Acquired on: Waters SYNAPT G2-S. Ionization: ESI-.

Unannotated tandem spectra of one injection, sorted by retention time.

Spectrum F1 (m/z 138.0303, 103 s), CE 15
|mass|RA|
|---:|---:|
|95.2405|100|

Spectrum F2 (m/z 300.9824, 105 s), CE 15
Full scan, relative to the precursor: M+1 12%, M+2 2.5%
|mass|RA|
|---:|---:|
|97.0314|7|
|97.0670|7|
|116.9321|5|
|123.9345|8|
|127.0577|6|
|134.0596|8|
|137.0473|6|
|138.0315|19|
|139.0347|10|
|145.0528|6|
|150.0147|7|
|165.0414|21|
|181.0364|100|
|182.1770|6|
|190.0722|9|
|196.0591|12|
|218.9953|10|
|223.0590|6|

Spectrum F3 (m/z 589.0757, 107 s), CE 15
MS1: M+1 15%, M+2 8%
|mass|RA|
|---:|---:|
|75.0093|53|
|163.0637|41|
|165.0417|94|
|167.0302|69|
|178.0499|44|
|197.0415|63|
|197.0638|40|
|214.0705|40|
|258.0031|100|
|286.0341|67|
|303.9796|52|
|361.2224|52|
|374.9930|50|
|389.8069|48|
|415.0822|41|
|428.9338|58|
|544.0345|41|
|567.2134|62|

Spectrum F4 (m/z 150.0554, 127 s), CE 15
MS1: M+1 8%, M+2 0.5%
|mass|RA|
|---:|---:|
|53.0275|75|
|64.0278|21|
|92.0508|59|
|93.0334|35|
|111.0079|35|
|118.0291|23|
|135.1028|63|
|150.0529|100|

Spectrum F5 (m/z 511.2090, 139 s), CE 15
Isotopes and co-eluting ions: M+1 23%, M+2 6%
|mass|RA|
|---:|---:|
|113.0234|3|
|121.0658|11|
|133.0285|7|
|161.0227|10|
|165.0551|24|
|175.0255|8|
|182.0455|4|
|202.9993|3|
|245.0104|62|
|246.0101|7|
|266.9915|19|
|335.0733|6|
|335.1816|100|
|336.1845|22|
|337.0531|4|
|337.1853|3|
|438.0298|4|
|511.2076|41|

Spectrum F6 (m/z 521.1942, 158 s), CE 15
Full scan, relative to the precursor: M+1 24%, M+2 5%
|mass|RA|
|---:|---:|
|71.0115|1|
|85.0294|3|
|99.0086|1|
|113.0241|3|
|129.0184|1|
|193.0337|1|
|327.1570|1|
|364.7858|1|
|521.1937|100|

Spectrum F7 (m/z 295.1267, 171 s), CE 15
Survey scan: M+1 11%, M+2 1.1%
|mass|RA|
|---:|---:|
|79.9589|29|
|158.0354|22|
|161.0627|17|
|173.0638|27|
|175.0400|16|
|187.0037|40|
|189.0331|28|
|198.0011|24|
|200.0519|25|
|200.0580|20|
|201.0490|21|
|202.0318|100|
|207.1073|29|
|207.1482|18|
|218.0527|19|
|226.9861|59|
|253.0564|22|
|280.0733|25|

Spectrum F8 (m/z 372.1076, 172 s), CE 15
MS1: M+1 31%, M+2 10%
|mass|RA|
|---:|---:|
|79.9561|13|
|88.0130|14|
|107.0498|100|
|113.0241|31|
|134.0544|24|
|135.0383|18|
|137.0968|17|
|161.0198|14|
|169.1196|28|
|187.0045|82|
|187.1472|25|
|195.0668|20|
|196.0338|22|
|199.1004|18|
|276.0620|15|
|276.1006|28|
|280.0787|16|
|291.1243|19|

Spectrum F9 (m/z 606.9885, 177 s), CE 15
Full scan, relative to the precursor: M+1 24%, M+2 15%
|mass|RA|
|---:|---:|
|79.9574|2|
|107.0500|11|
|187.0061|100|
|188.0092|7|
|189.0022|5|
|396.9972|33|
|398.0017|5|
|398.9967|3|

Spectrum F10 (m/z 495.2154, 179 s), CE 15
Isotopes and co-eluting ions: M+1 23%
|mass|RA|
|---:|---:|
|85.0292|3|
|113.0243|5|
|275.1990|2|
|319.1880|100|
|320.1907|19|
|321.1948|3|
|495.2148|16|

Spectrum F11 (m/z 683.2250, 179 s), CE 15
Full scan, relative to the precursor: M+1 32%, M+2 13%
|mass|RA|
|---:|---:|
|107.0498|10|
|187.0060|100|
|188.0095|7|
|189.0018|3|

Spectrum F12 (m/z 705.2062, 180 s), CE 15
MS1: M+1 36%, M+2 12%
|mass|RA|
|---:|---:|
|107.0496|13|
|187.0062|100|
|188.0084|8|
|189.0015|5|
|319.1870|5|
|385.0156|5|
|529.1780|22|
|530.1793|6|
|705.2043|47|
